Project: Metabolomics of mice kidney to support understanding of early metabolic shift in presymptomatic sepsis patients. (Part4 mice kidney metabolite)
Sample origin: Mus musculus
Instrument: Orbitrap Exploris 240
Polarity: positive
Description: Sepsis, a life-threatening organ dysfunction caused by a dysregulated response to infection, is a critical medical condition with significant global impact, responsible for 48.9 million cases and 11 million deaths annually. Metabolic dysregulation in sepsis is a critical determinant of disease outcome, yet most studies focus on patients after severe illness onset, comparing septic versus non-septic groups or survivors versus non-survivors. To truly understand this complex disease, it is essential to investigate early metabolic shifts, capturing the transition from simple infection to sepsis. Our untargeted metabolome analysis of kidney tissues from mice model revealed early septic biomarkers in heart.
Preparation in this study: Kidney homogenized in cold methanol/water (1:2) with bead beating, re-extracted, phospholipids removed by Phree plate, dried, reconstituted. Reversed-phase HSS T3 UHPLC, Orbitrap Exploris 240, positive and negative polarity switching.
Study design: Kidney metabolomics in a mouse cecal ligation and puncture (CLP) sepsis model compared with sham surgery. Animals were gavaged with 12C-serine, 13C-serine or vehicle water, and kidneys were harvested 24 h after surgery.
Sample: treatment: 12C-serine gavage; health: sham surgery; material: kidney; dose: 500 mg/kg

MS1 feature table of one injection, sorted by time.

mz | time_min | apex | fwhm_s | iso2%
789.204 | 9.24 | 1.3e6 | 12 | -
747.825 | 9.24 | 8.6e5 | 8 | -
945.709 | 9.24 | 7.4e5 | 5 | -
675.509 | 9.24 | 7.2e5 | 12 | -
835.685 | 9.24 | 7.0e5 | 11 | -
788.428 | 9.24 | 6.9e5 | 3 | -
789.426 | 9.24 | 5.8e5 | 9 | -
749.296 | 9.24 | 5.7e5 | 9 | -
748.982 | 9.24 | 5.6e5 | 4 | -
834.628 | 9.24 | 5.3e5 | 16 | -
790.811 | 9.24 | 4.8e5 | 9 | -
887.978 | 9.24 | 4.5e5 | 8 | -
946.974 | 9.24 | 4.5e5 | 5 | -
747.088 | 9.24 | 4.4e5 | 4 | -
784.815 | 9.24 | 4.4e5 | 7 | -
711.434 | 9.24 | 4.0e5 | 11 | -
889.041 | 9.24 | 3.6e5 | 8 | -
750.402 | 9.24 | 3.3e5 | 5 | -
795.307 | 9.24 | 2.7e5 | 5 | -
886.417 | 9.25 | 1.7e6 | 6 | -
945.508 | 9.25 | 1.6e6 | 4 | -
886.292 | 9.25 | 1.6e6 | 6 | -
834.040 | 9.25 | 1.3e6 | 4 | -
790.920 | 9.25 | 1.2e6 | 3 | -
487.232 | 9.25 | 1.2e6 | 4 | -
394.280 | 9.25 | 1.1e6 | 5 | -
675.653 | 9.25 | 9.9e5 | 5 | -
886.105 | 9.25 | 9.0e5 | 5 | -
675.605 | 9.25 | 8.7e5 | 5 | -
833.981 | 9.25 | 8.6e5 | 10 | -
834.686 | 9.25 | 8.2e5 | 6 | -
363.311 | 9.25 | 7.6e5 | 3 | -
945.577 | 9.25 | 7.6e5 | 14 | -
791.034 | 9.25 | 7.0e5 | 10 | -
711.781 | 9.25 | 6.5e5 | 6 | -
886.042 | 9.25 | 6.5e5 | 8 | -
710.384 | 9.25 | 6.4e5 | 11 | -
675.794 | 9.25 | 6.1e5 | 7 | -
945.777 | 9.25 | 5.7e5 | 7 | -
887.602 | 9.25 | 5.2e5 | 12 | -
838.620 | 9.25 | 5.1e5 | 3 | -
712.181 | 9.25 | 5.1e5 | 7 | -
746.985 | 9.25 | 4.7e5 | 15 | -
709.737 | 9.25 | 4.5e5 | 6 | -
791.593 | 9.25 | 4.2e5 | 7 | -
791.312 | 9.25 | 4.1e5 | 7 | -
748.037 | 9.25 | 4.1e5 | 12 | -
503.205 | 9.25 | 3.9e5 | 3 | -
415.210 | 9.25 | 3.8e5 | 5 | -
886.789 | 9.25 | 3.6e5 | 3 | -
711.684 | 9.25 | 3.4e5 | 11 | -
947.042 | 9.25 | 3.1e5 | 5 | -
712.978 | 9.25 | 3.1e5 | 8 | -
784.146 | 9.25 | 2.9e5 | 5 | -
359.243 | 9.26 | 2.0e6 | 4 | -
834.511 | 9.26 | 1.5e6 | 8 | -
886.229 | 9.26 | 1.4e6 | 7 | -
292.248 | 9.26 | 1.3e6 | 3 | -
789.148 | 9.26 | 1.2e6 | 4 | -
465.249 | 9.26 | 1.1e6 | 3 | -
945.377 | 9.26 | 1.1e6 | 8 | -
709.085 | 9.26 | 1.1e6 | 8 | -
790.977 | 9.26 | 1.0e6 | 10 | -
675.463 | 9.26 | 1.0e6 | 7 | -
789.370 | 9.26 | 1.0e6 | 5 | -
837.447 | 9.26 | 8.9e5 | 5 | -
747.773 | 9.26 | 8.6e5 | 12 | -
711.880 | 9.26 | 8.5e5 | 5 | -
710.485 | 9.26 | 8.2e5 | 8 | -
675.749 | 9.26 | 7.9e5 | 8 | -
711.583 | 9.26 | 7.9e5 | 5 | -
790.536 | 9.26 | 7.5e5 | 9 | -
749.348 | 9.26 | 7.4e5 | 8 | -
946.644 | 9.26 | 7.0e5 | 3 | -
746.932 | 9.26 | 6.6e5 | 5 | -
945.643 | 9.26 | 6.4e5 | 6 | -
203.086 | 9.26 | 6.2e5 | 6 | -
318.245 | 9.26 | 5.8e5 | 3 | -
787.258 | 9.26 | 5.8e5 | 6 | -
109.101 | 9.26 | 5.5e5 | 6 | -
837.505 | 9.26 | 5.2e5 | 12 | -
579.404 | 9.26 | 5.0e5 | 3 | -
946.909 | 9.26 | 4.9e5 | 4 | -
95.085 | 9.26 | 4.9e5 | 5 | -
837.564 | 9.26 | 4.8e5 | 12 | -
792.253 | 9.26 | 4.6e5 | 5 | -
745.661 | 9.26 | 4.1e5 | 7 | -
323.200 | 9.26 | 3.7e5 | 3 | -
201.185 | 9.26 | 3.6e5 | 3 | -
301.218 | 9.26 | 3.6e5 | 3 | -
786.980 | 9.26 | 2.7e5 | 5 | -
674.652 | 9.26 | 2.4e5 | 5 | -
834.098 | 9.27 | 1.9e6 | 8 | -
788.261 | 9.27 | 1.5e6 | 10 | 33
886.541 | 9.27 | 1.5e6 | 4 | -
746.879 | 9.27 | 1.4e6 | 5 | -
945.309 | 9.27 | 9.9e5 | 10 | -
746.299 | 9.27 | 9.8e5 | 9 | -
709.535 | 9.27 | 9.8e5 | 12 | -
835.627 | 9.27 | 9.8e5 | 6 | -
835.391 | 9.27 | 8.9e5 | 5 | -
945.105 | 9.27 | 7.5e5 | 5 | -
749.033 | 9.27 | 6.0e5 | 3 | -
790.480 | 9.27 | 5.9e5 | 7 | -
837.389 | 9.27 | 5.6e5 | 18 | -
749.242 | 9.27 | 5.4e5 | 9 | -
712.232 | 9.27 | 4.8e5 | 8 | -
310.238 | 9.27 | 4.6e5 | 3 | -
749.662 | 9.27 | 4.3e5 | 5 | -
748.929 | 9.27 | 4.2e5 | 7 | -
836.917 | 9.27 | 3.9e5 | 3 | -
787.036 | 9.27 | 3.7e5 | 6 | -
710.434 | 9.29 | 1.0e6 | 14 | -
191.179 | 9.29 | 9.6e5 | 4 | -
788.372 | 9.29 | 9.6e5 | 6 | -
712.031 | 9.29 | 7.1e5 | 6 | -
945.176 | 9.29 | 7.0e5 | 6 | -
711.932 | 9.29 | 6.6e5 | 3 | -
746.248 | 9.29 | 6.1e5 | 9 | -
835.274 | 9.29 | 4.2e5 | 12 | -
790.591 | 9.29 | 3.5e5 | 12 | -
233.190 | 9.29 | 3.5e5 | 3 | -
268.227 | 9.30 | 9.6e5 | 4 | -
887.790 | 9.30 | 5.8e5 | 9 | -
749.612 | 9.30 | 3.9e5 | 12 | -
886.667 | 9.31 | 6.9e5 | 12 | -
712.132 | 9.31 | 4.1e5 | 3 | -
790.315 | 9.31 | 3.0e5 | 4 | -
87.077 | 9.31 | 2.7e5 | 14 | -
373.306 | 9.32 | 5.5e5 | 3 | -
749.560 | 9.32 | 3.3e5 | 7 | -
787.704 | 9.33 | 9.0e5 | 14 | -
429.319 | 9.33 | 6.7e5 | 3 | -
531.258 | 9.33 | 6.2e5 | 3 | -
837.212 | 9.33 | 2.6e5 | 7 | -
835.746 | 9.33 | 2.4e5 | 4 | -
173.078 | 9.34 | 2.0e5 | 6 | -
637.469 | 9.34 | 2.0e5 | 11 | -
708.385 | 9.35 | 3.3e5 | 6 | -
836.858 | 9.35 | 2.3e5 | 3 | -
708.282 | 9.35 | 2.3e5 | 5 | -
199.180 | 9.35 | 1.9e5 | 28 | -
69.045 | 9.36 | 9.2e5 | 254 | -
387.274 | 9.36 | 5.1e5 | 9 | -
708.535 | 9.36 | 3.1e5 | 7 | -
542.324 | 9.37 | 3.5e5 | 3 | -
395.277 | 9.38 | 2.1e5 | 5 | -
247.227 | 9.39 | 4.3e5 | 6 | -
271.227 | 9.39 | 2.1e5 | 19 | -
548.346 | 9.41 | 1.6e6 | 4 | -
473.345 | 9.41 | 3.0e5 | 3 | -
253.216 | 9.41 | 2.2e5 | 7 | -
422.311 | 9.42 | 1.8e6 | 4 | -
405.285 | 9.42 | 7.2e5 | 5 | -
267.268 | 9.42 | 4.2e5 | 11 | -
719.446 | 9.42 | 2.7e5 | 9 | -
293.173 | 9.42 | 2.1e5 | 5 | -
402.339 | 9.43 | 4.1e5 | 11 | -
271.190 | 9.43 | 3.7e5 | 5 | -
344.227 | 9.43 | 2.8e5 | 10 | -
288.217 | 9.43 | 2.4e5 | 3 | -
416.355 | 9.43 | 2.3e5 | 7 | -
739.606 | 9.44 | 1.2e6 | 8 | 13
390.358 | 9.44 | 5.8e5 | 11 | -
697.433 | 9.44 | 5.0e5 | 5 | -
615.456 | 9.44 | 2.5e5 | 17 | -
413.251 | 9.44 | 2.3e5 | 4 | -
87.084 | 9.44 | 2.1e5 | 3 | -
788.204 | 9.45 | 2.3e5 | 4 | -
393.310 | 9.45 | 2.2e5 | 3 | -
364.227 | 9.45 | 2.1e5 | 5 | -
308.280 | 9.45 | 2.0e5 | 7 | -
371.327 | 9.46 | 1.0e6 | 4 | -
675.419 | 9.46 | 6.6e5 | 7 | -
407.294 | 9.46 | 2.5e5 | 10 | -
592.373 | 9.47 | 1.3e6 | 4 | -
623.453 | 9.47 | 2.0e5 | 9 | -
653.406 | 9.48 | 8.7e5 | 5 | -
631.393 | 9.49 | 1.2e6 | 5 | -
704.515 | 9.50 | 1.8e5 | 3 | -
609.380 | 9.51 | 1.4e6 | 7 | -
258.243 | 9.51 | 8.8e5 | 7 | -
660.490 | 9.51 | 2.4e5 | 3 | -
615.957 | 9.51 | 1.8e5 | 15 | -
587.367 | 9.53 | 1.7e6 | 9 | -
556.442 | 9.53 | 1.5e6 | 4 | -
636.399 | 9.53 | 1.1e6 | 4 | -
616.463 | 9.53 | 2.8e5 | 4 | -
395.277 | 9.53 | 1.9e5 | 3 | -
565.354 | 9.54 | 1.9e6 | 9 | -
425.215 | 9.55 | 1.1e6 | 4 | -
107.070 | 9.55 | 1.0e6 | 5 | -
329.160 | 9.55 | 7.9e5 | 4 | -
572.437 | 9.55 | 3.2e5 | 4 | -
269.209 | 9.55 | 3.0e5 | 4 | -
280.225 | 9.55 | 2.5e5 | 5 | -
87.084 | 9.55 | 2.5e5 | 7 | -
361.222 | 9.55 | 2.3e5 | 4 | -
264.253 | 9.55 | 2.2e5 | 4 | -
600.468 | 9.56 | 7.5e5 | 4 | -
528.411 | 9.56 | 3.5e5 | 4 | -
521.327 | 9.57 | 2.0e6 | 9 | -
680.426 | 9.57 | 7.9e5 | 4 | -
440.358 | 9.57 | 5.5e5 | 4 | -
494.324 | 9.57 | 5.1e5 | 4 | -
484.385 | 9.57 | 4.1e5 | 4 | -
499.314 | 9.58 | 1.9e6 | 9 | -
291.253 | 9.58 | 1.3e6 | 4 | -
396.332 | 9.58 | 6.8e5 | 4 | -
308.280 | 9.58 | 5.2e5 | 4 | -
352.306 | 9.58 | 4.7e5 | 4 | -
335.279 | 9.58 | 4.7e5 | 4 | -
433.275 | 9.58 | 4.4e5 | 9 | -
408.254 | 9.58 | 1.9e5 | 8 | -
284.331 | 9.59 | 6.7e5 | 6 | -
409.329 | 9.59 | 2.0e5 | 13 | -
477.301 | 9.60 | 1.6e6 | 9 | -
936.569 | 9.60 | 5.2e5 | 9 | -
724.452 | 9.60 | 4.2e5 | 4 | -
644.495 | 9.60 | 2.6e5 | 4 | -
285.206 | 9.61 | 1.4e6 | 3 | -
455.288 | 9.61 | 1.0e6 | 9 | -
330.337 | 9.61 | 6.6e5 | 4 | -
341.172 | 9.61 | 3.0e5 | 4 | -
298.274 | 9.61 | 1.8e5 | 6 | -
892.543 | 9.62 | 6.9e5 | 9 | 23
87.082 | 9.62 | 5.7e5 | 3 | -
848.516 | 9.64 | 1.1e6 | 9 | 16
241.216 | 9.64 | 2.1e5 | 9 | -
320.243 | 9.65 | 1.8e5 | 6 | -
804.490 | 9.66 | 1.2e6 | 9 | 18
422.311 | 9.66 | 9.9e5 | 5 | -
375.290 | 9.66 | 3.4e5 | 4 | -
395.277 | 9.66 | 2.2e5 | 3 | -
387.274 | 9.66 | 2.1e5 | 6 | -
760.464 | 9.67 | 1.5e6 | 9 | 18
405.285 | 9.67 | 7.6e5 | 5 | -
397.305 | 9.67 | 2.4e5 | 5 | -
227.164 | 9.67 | 2.1e5 | 5 | -
203.128 | 9.68 | 1.8e6 | 4 | -
217.143 | 9.68 | 1.7e6 | 4 | -
185.117 | 9.68 | 9.5e5 | 5 | -
231.159 | 9.68 | 8.7e5 | 4 | -
139.112 | 9.68 | 2.6e5 | 5 | -
325.178 | 9.68 | 2.5e5 | 7 | -
496.306 | 9.68 | 2.5e5 | 10 | -
199.133 | 9.68 | 2.0e5 | 5 | -
716.437 | 9.69 | 1.4e6 | 9 | 12
318.264 | 9.69 | 7.7e5 | 6 | -
672.411 | 9.70 | 1.1e6 | 9 | 10
452.280 | 9.70 | 2.1e5 | 9 | -
593.443 | 9.71 | 2.7e5 | 17 | -
628.385 | 9.72 | 7.9e5 | 9 | -
584.358 | 9.73 | 5.7e5 | 10 | -
394.329 | 9.73 | 2.1e5 | 4 | -
557.414 | 9.73 | 1.8e5 | 12 | -
540.332 | 9.75 | 3.9e5 | 10 | -
372.347 | 9.75 | 3.6e5 | 4 | -
449.318 | 9.75 | 1.9e5 | 4 | -
444.362 | 9.76 | 5.1e5 | 4 | -
343.296 | 9.78 | 2.2e5 | 9 | -
406.121 | 9.80 | 1.9e5 | 4 | -
227.201 | 9.82 | 2.5e5 | 5 | -
214.217 | 9.87 | 2.7e5 | 4 | -
383.141 | 9.87 | 1.8e5 | 3 | -
343.332 | 9.90 | 7.3e5 | 5 | -
289.238 | 9.92 | 1.8e5 | 5 | -
285.243 | 9.95 | 2.9e5 | 9 | -
412.379 | 9.95 | 2.2e5 | 5 | -
329.211 | 9.95 | 1.9e5 | 4 | -
590.322 | 9.97 | 5.9e5 | 4 | -
571.429 | 9.97 | 2.8e5 | 17 | -
463.131 | 9.99 | 1.7e6 | 4 | 27
371.101 | 9.99 | 4.8e5 | 4 | -
445.120 | 9.99 | 4.7e5 | 4 | -
480.157 | 9.99 | 4.4e5 | 4 | -
297.083 | 9.99 | 3.9e5 | 4 | -
223.064 | 9.99 | 3.3e5 | 4 | -
167.055 | 9.99 | 2.3e5 | 3 | -
526.293 | 10.01 | 2.0e5 | 4 | -
566.322 | 10.02 | 6.2e5 | 5 | -
402.358 | 10.04 | 1.9e6 | 5 | -
542.322 | 10.04 | 8.0e5 | 4 | -
353.230 | 10.04 | 3.5e5 | 9 | -
272.258 | 10.05 | 1.3e6 | 4 | -
502.293 | 10.05 | 4.8e5 | 4 | -
294.240 | 10.05 | 3.3e5 | 5 | -
332.251 | 10.05 | 1.9e5 | 18 | -
549.416 | 10.11 | 2.2e5 | 16 | -
360.363 | 10.14 | 2.0e5 | 4 | -
228.232 | 10.16 | 1.0e6 | 5 | -
87.082 | 10.16 | 5.3e5 | 3 | -
87.084 | 10.16 | 2.3e5 | 4 | -
299.258 | 10.20 | 7.7e5 | 9 | -
313.274 | 10.21 | 4.3e5 | 13 | -
87.082 | 10.23 | 4.8e5 | 3 | -
261.243 | 10.26 | 5.1e5 | 5 | -
568.340 | 10.27 | 6.0e5 | 5 | -
363.172 | 10.28 | 6.5e5 | 4 | -
385.154 | 10.28 | 5.1e5 | 4 | -
194.115 | 10.29 | 5.0e5 | 6 | -
283.263 | 10.31 | 3.9e5 | 125 | -
325.235 | 10.31 | 2.9e5 | 5 | -
326.269 | 10.31 | 2.8e5 | 10 | -
370.295 | 10.35 | 5.5e5 | 10 | -
544.340 | 10.35 | 4.6e5 | 5 | -
414.322 | 10.36 | 3.0e5 | 9 | -
520.340 | 10.41 | 5.5e5 | 5 | -
570.356 | 10.41 | 4.8e5 | 5 | -
364.342 | 10.43 | 3.4e5 | 5 | -
471.236 | 10.43 | 3.2e5 | 5 | -
444.299 | 10.43 | 2.3e5 | 5 | -
449.254 | 10.44 | 1.8e5 | 4 | -
87.077 | 10.46 | 2.8e5 | 63 | -
371.101 | 10.47 | 5.3e5 | 5 | 24
228.232 | 10.52 | 4.3e5 | 6 | -
488.325 | 10.56 | 5.3e5 | 5 | -
644.495 | 10.56 | 5.0e5 | 5 | -
493.281 | 10.56 | 1.9e5 | 4 | -
408.368 | 10.57 | 4.2e5 | 5 | -
515.263 | 10.57 | 2.2e5 | 5 | -
600.468 | 10.58 | 5.9e5 | 6 | -
379.238 | 10.60 | 4.3e5 | 4 | -
250.086 | 10.60 | 2.7e5 | 5 | -
362.211 | 10.60 | 1.9e5 | 4 | -
546.356 | 10.61 | 9.8e5 | 5 | -
556.442 | 10.61 | 6.6e5 | 6 | -
496.340 | 10.61 | 3.4e5 | 5 | -
512.416 | 10.63 | 6.1e5 | 6 | -
352.246 | 10.63 | 1.8e5 | 4 | -
172.133 | 10.64 | 7.8e5 | 7 | -
194.115 | 10.64 | 7.5e5 | 6 | -
173.117 | 10.64 | 2.0e5 | 7 | -
303.253 | 10.65 | 1.8e6 | 4 | -
285.243 | 10.65 | 1.6e6 | 4 | -
341.209 | 10.65 | 4.5e5 | 4 | -
188.128 | 10.65 | 2.6e5 | 5 | -
320.279 | 10.65 | 2.2e5 | 4 | -
532.352 | 10.68 | 5.1e5 | 5 | -
452.395 | 10.69 | 6.0e5 | 5 | -
776.574 | 10.69 | 2.0e5 | 4 | -
732.547 | 10.70 | 2.4e5 | 5 | -
727.451 | 10.70 | 2.0e5 | 6 | -
261.221 | 10.71 | 2.3e5 | 5 | -
688.521 | 10.72 | 3.4e5 | 5 | -
368.425 | 10.72 | 3.3e5 | 62 | -
401.337 | 10.72 | 1.9e5 | 5 | -
705.438 | 10.74 | 2.8e5 | 8 | -
683.424 | 10.76 | 3.5e5 | 6 | -
661.411 | 10.78 | 4.9e5 | 6 | -
601.472 | 10.78 | 2.4e5 | 5 | -
496.421 | 10.80 | 5.9e5 | 6 | -
639.398 | 10.81 | 6.5e5 | 5 | -
576.378 | 10.81 | 2.7e5 | 5 | -
557.446 | 10.81 | 2.2e5 | 6 | -
617.385 | 10.84 | 6.9e5 | 6 | -
468.390 | 10.86 | 4.9e5 | 7 | -
595.372 | 10.88 | 9.2e5 | 6 | -
424.364 | 10.89 | 3.5e5 | 7 | -
336.326 | 10.89 | 3.0e5 | 12 | -
672.490 | 10.89 | 1.9e5 | 5 | -
540.447 | 10.91 | 3.4e5 | 5 | -
620.404 | 10.91 | 2.0e5 | 5 | -
573.359 | 10.92 | 9.4e5 | 6 | -
441.330 | 10.92 | 1.8e5 | 5 | -
628.464 | 10.93 | 2.4e5 | 6 | -
551.346 | 10.94 | 8.5e5 | 6 | -
399.359 | 10.95 | 5.2e5 | 5 | -
584.438 | 10.98 | 2.9e5 | 7 | -
776.573 | 10.98 | 1.9e5 | 5 | -
529.332 | 10.99 | 8.8e5 | 5 | -
732.547 | 11.01 | 3.4e5 | 5 | -
507.319 | 11.02 | 6.1e5 | 5 | -
253.214 | 11.03 | 8.3e5 | 5 | -
688.521 | 11.03 | 5.3e5 | 5 | -
255.232 | 11.03 | 4.3e5 | 6 | -
644.495 | 11.06 | 7.5e5 | 5 | -
485.306 | 11.06 | 3.3e5 | 7 | -
952.579 | 11.06 | 2.3e5 | 6 | -
496.385 | 11.06 | 2.2e5 | 6 | -
522.356 | 11.07 | 1.6e6 | 7 | 7
600.468 | 11.09 | 9.1e5 | 5 | -
908.552 | 11.09 | 3.0e5 | 5 | -
71.086 | 11.09 | 2.4e5 | 19 | -
414.270 | 11.10 | 2.9e5 | 12 | -
429.240 | 11.10 | 2.0e5 | 12 | -
556.442 | 11.12 | 1.1e6 | 5 | -
413.266 | 11.13 | 1.1e6 | 12 | -
512.416 | 11.14 | 1.3e6 | 5 | 6
864.526 | 11.14 | 3.9e5 | 6 | -
312.363 | 11.15 | 1.9e5 | 10 | -
468.390 | 11.17 | 1.5e6 | 5 | -
820.500 | 11.18 | 3.9e5 | 6 | -
292.285 | 11.18 | 3.3e5 | 5 | -
654.332 | 11.19 | 1.7e6 | 6 | 8
637.306 | 11.19 | 2.7e5 | 6 | -
297.241 | 11.19 | 2.2e5 | 6 | -
424.363 | 11.21 | 1.4e6 | 5 | 7
659.288 | 11.21 | 3.7e5 | 5 | -
380.337 | 11.22 | 1.1e6 | 5 | -
